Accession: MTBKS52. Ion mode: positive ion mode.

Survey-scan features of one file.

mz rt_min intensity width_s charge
100.509 4.70 1.2e1 8 -
344.236 4.70 8.1e0 5 -
141.956 4.72 4.2e1 5 -
287.052 4.74 5.1e1 3 -
448.093 4.74 4.8e1 5 -
158.003 4.74 3.9e1 12 -
831.216 4.74 2.6e1 3 1
897.189 4.74 2.1e1 3 -
130.006 4.75 1.6e1 9 -
951.086 4.75 1.5e1 3 -
285.040 4.75 1.1e1 3 -
111.985 4.76 1.7e1 7 -
102.089 4.76 1.0e1 6 -
159.966 4.77 1.1e1 5 -
140.990 4.77 7.1e0 4 -
595.162 4.78 4.6e1 6 -
171.985 4.78 1.0e1 3 -
624.260 4.79 1.1e1 4 -
114.976 4.79 6.7e0 5 -
111.981 4.79 1.7e1 4 -
112.955 4.79 1.0e1 3 -
182.976 4.80 1.7e1 2 -
141.960 4.81 4.4e1 7 -
112.015 4.81 2.0e1 24 -
596.170 4.82 1.5e1 6 -
758.337 4.84 1.8e1 4 -
428.065 4.85 3.6e1 4 -
856.117 4.85 4.0e1 3 -
678.078 4.85 3.6e1 3 -
207.056 4.85 2.5e1 4 -
680.095 4.85 1.7e1 3 -
679.081 4.86 3.3e1 5 -
1625.316 4.86 2.7e1 3 -
1571.415 4.87 2.0e1 4 -
763.161 4.87 1.4e1 3 -
413.069 4.88 3.6e1 4 -
826.134 4.88 2.7e1 5 -
827.110 4.88 2.2e1 5 -
495.138 4.88 1.6e1 4 -
870.123 4.88 1.0e1 3 -
770.181 4.89 3.2e1 4 -
797.656 4.89 2.5e1 3 -
143.964 4.89 8.7e0 3 -
782.613 4.89 7.0e0 4 -
649.079 4.90 3.3e1 5 -
824.614 4.90 1.3e1 4 -
102.009 4.90 8.8e0 6 -
112.959 4.91 1.1e1 5 -
186.952 4.92 2.7e1 5 -
130.010 4.92 1.9e1 4 -
386.126 4.92 1.5e1 3 -
114.971 4.92 1.2e1 3 -
186.955 4.93 3.4e1 17 -
625.157 4.93 2.0e1 4 -
247.125 4.93 1.0e1 3 -
128.948 4.94 4.4e1 6 -
171.996 4.94 1.2e1 4 -
102.087 4.95 1.4e1 2 -
159.965 4.96 1.0e1 3 -
100.504 4.96 9.1e0 5 -
207.064 4.96 3.4e1 4 -
169.972 4.96 1.0e1 3 -
321.050 4.97 1.4e1 3 -
624.255 4.97 1.3e1 5 -
577.142 4.98 5.5e1 7 -
182.187 4.98 4.7e1 4 -
495.127 4.98 1.6e1 4 -
156.966 4.98 6.9e0 11 -
128.952 5.00 4.5e1 7 -
141.957 5.00 4.2e1 12 -
115.963 5.00 1.5e1 9 -
171.988 5.01 1.1e1 4 -
976.279 5.01 8.1e0 5 -
671.184 5.01 5.2e1 4 -
510.230 5.02 1.6e1 3 -
114.969 5.02 9.1e0 6 -
139.018 5.03 8.1e0 5 -
570.317 5.04 8.1e0 3 -
158.003 5.05 3.2e1 8 -
594.256 5.05 2.7e1 9 -
493.121 5.06 2.0e1 4 -
111.985 5.06 1.7e1 3 -
655.172 5.07 4.1e1 4 -
130.003 5.07 1.4e1 8 -
145.928 5.08 1.3e1 4 -
114.973 5.10 1.6e1 3 -
163.055 5.11 1.1e1 2 -
154.990 5.12 1.0e1 2 -
141.958 5.13 3.8e1 6 -
744.213 5.14 1.1e1 4 -
794.083 5.15 6.8e0 3 -
128.951 5.16 5.4e1 20 -
803.199 5.16 2.0e1 4 -
110.015 5.17 1.6e1 19 -
143.957 5.17 8.1e0 6 -
158.000 5.18 3.6e1 10 -
139.991 5.18 6.2e0 4 -
100.504 5.20 1.5e1 3 -
169.975 5.20 1.3e1 5 -
800.158 5.20 1.3e1 4 -
